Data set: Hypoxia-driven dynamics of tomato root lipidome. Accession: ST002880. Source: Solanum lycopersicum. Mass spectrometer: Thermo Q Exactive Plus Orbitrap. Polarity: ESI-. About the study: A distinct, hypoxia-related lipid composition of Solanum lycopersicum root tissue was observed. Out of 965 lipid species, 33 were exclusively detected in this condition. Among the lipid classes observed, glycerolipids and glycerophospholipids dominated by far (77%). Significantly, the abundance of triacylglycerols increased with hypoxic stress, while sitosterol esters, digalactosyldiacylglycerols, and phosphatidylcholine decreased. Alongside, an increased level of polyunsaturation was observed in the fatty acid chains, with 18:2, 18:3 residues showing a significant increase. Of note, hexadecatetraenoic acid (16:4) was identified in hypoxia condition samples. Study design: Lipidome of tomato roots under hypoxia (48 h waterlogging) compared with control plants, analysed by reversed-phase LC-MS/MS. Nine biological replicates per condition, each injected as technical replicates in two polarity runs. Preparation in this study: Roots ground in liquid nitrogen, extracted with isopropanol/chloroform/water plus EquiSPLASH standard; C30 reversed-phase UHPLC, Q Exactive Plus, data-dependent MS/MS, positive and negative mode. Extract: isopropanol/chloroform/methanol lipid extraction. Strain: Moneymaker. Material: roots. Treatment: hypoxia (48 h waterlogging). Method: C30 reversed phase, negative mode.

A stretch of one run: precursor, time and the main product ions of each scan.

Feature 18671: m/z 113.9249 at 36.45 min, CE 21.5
strong (>30%): 68.9943 69.9976 113.9249
medium (5-30%): 69.9141 97.9299
weak (<5%): 69.9102 59.0487 57.0330

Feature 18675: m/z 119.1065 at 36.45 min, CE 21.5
strong (>30%): 100.9244 101.9225
medium (5-30%): 61.9867 54.9581

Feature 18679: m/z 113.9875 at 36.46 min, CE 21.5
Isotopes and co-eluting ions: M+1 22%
strong (>30%): 68.9942 69.9976
medium (5-30%): 113.9875 97.9297
weak (<5%): 57.0331 59.0487

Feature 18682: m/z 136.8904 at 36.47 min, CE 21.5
strong (>30%): 136.8905
medium (5-30%): 69.8813 93.0331 93.0443

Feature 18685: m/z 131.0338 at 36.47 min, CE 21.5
strong (>30%): 113.9249 87.0436 99.9243 85.0644
medium (5-30%): 131.0337 71.0435

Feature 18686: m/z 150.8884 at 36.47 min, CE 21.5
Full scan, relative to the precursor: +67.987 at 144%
strong (>30%): 118.8983
medium (5-30%): 150.8885 71.0884 93.0327 107.0493
weak (<5%): 136.0161

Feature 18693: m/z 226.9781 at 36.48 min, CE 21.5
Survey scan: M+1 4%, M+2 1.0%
strong (>30%): 112.9842
medium (5-30%): 68.9942

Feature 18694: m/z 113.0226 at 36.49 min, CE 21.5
strong (>30%): 68.9942

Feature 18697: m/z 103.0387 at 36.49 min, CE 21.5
strong (>30%): 57.0331 59.0486
medium (5-30%): 103.0384 74.0546

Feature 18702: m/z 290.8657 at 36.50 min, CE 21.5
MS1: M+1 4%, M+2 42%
strong (>30%): 258.8757
medium (5-30%): 164.8878
weak (<5%): 290.8653

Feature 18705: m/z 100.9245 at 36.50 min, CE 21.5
strong (>30%): 100.9245
weak (<5%): 57.9715

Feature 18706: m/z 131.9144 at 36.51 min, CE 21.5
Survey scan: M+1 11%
strong (>30%): 115.9193
medium (5-30%): 99.9243 71.0240 71.0198
weak (<5%): 100.9322

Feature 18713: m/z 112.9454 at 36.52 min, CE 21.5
strong (>30%): 68.9942

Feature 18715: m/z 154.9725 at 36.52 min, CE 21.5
strong (>30%): 112.9842
medium (5-30%): 60.9856 68.9942 58.9900 111.0803

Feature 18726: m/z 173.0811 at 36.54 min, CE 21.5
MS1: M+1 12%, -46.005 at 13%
strong (>30%): 173.0810 111.0801
medium (5-30%): 99.0073 166.8844 143.8394

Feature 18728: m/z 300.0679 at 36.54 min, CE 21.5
strong (>30%): 112.9842
medium (5-30%): 71.0371 255.9288 187.9410 231.9314 211.9385 243.9291 128.0297
weak (<5%): 68.9944 195.9846

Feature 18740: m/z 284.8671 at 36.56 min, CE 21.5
strong (>30%): 252.8770
medium (5-30%): 112.9841 70.9303 158.8895
weak (<5%): 284.8665

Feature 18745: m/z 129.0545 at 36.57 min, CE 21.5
strong (>30%): 85.0279 54.8968 61.9155 58.8973 56.8954

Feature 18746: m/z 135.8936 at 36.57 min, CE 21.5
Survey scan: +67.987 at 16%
strong (>30%): 135.8935
medium (5-30%): 60.0508
weak (<5%): 125.0877 83.9359

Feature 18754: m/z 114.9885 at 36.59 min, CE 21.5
strong (>30%): 99.9242 68.9943
medium (5-30%): 97.9297 71.0124 70.8776
weak (<5%): 114.9883 63.9051

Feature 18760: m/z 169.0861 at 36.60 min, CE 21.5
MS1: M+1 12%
strong (>30%): 125.0959 169.0857
medium (5-30%): 71.0488 125.0597
weak (<5%): 59.9973

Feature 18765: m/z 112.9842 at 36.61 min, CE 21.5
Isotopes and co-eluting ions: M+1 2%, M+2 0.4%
strong (>30%): 68.9942
medium (5-30%): 112.9842

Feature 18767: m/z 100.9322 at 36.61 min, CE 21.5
strong (>30%): 100.9321 100.9446 100.9245 99.9243
weak (<5%): 100.8981

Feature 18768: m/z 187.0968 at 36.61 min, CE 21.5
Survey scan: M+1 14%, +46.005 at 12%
strong (>30%): 187.0967 125.0957 159.8929
medium (5-30%): 158.8918 142.8972 143.8979
weak (<5%): 115.9194 99.9244 118.0358 116.9270 76.8988

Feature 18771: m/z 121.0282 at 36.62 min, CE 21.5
strong (>30%): 121.0281
weak (<5%): 109.9767 94.0278

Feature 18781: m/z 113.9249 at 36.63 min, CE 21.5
strong (>30%): 68.9942 69.9976 113.9249
weak (<5%): 97.9296 59.0487

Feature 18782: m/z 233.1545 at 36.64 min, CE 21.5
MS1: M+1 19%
strong (>30%): 233.1544 200.9395 201.9403
medium (5-30%): 138.9986 159.8930 157.8841 112.9841 158.8926
weak (<5%): 188.9421 158.8829 83.0486 144.9516

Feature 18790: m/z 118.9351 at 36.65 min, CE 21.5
strong (>30%): 100.9245 101.9225
medium (5-30%): 61.9251

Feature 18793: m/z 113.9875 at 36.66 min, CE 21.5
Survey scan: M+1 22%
strong (>30%): 68.9942 69.9976
medium (5-30%): 113.9874 59.0487 97.9299
weak (<5%): 57.0330

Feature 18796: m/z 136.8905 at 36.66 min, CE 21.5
strong (>30%): 136.8905
medium (5-30%): 69.8806 93.0330 93.0443
weak (<5%): 116.0870

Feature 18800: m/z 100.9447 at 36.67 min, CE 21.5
strong (>30%): 100.9446
weak (<5%): 79.9208

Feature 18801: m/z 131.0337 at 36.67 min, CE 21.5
strong (>30%): 113.9248 99.9242 87.0436 85.0643
medium (5-30%): 131.0338

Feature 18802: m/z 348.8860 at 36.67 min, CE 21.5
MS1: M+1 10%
strong (>30%): 212.9104
medium (5-30%): 70.8531 70.8574 345.0279
weak (<5%): 96.3359 90.7548 96.3428 100.3866 72.8781 87.3237

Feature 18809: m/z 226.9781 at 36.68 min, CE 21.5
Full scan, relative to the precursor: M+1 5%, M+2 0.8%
strong (>30%): 112.9842
medium (5-30%): 68.9942

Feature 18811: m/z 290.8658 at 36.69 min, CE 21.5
strong (>30%): 258.8756
medium (5-30%): 164.8879
weak (<5%): 290.8650

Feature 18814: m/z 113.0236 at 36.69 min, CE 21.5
strong (>30%): 68.9942

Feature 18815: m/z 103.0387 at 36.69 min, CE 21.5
strong (>30%): 57.0331
medium (5-30%): 103.0388 59.0488

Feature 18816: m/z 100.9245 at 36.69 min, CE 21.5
strong (>30%): 100.9320 100.9244 100.9445 99.9243

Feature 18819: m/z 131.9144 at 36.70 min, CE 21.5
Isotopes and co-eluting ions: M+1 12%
strong (>30%): 115.9194
medium (5-30%): 69.6572 99.9243 69.6529 97.2651
weak (<5%): 100.9322

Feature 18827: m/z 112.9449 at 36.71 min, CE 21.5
strong (>30%): 68.9942
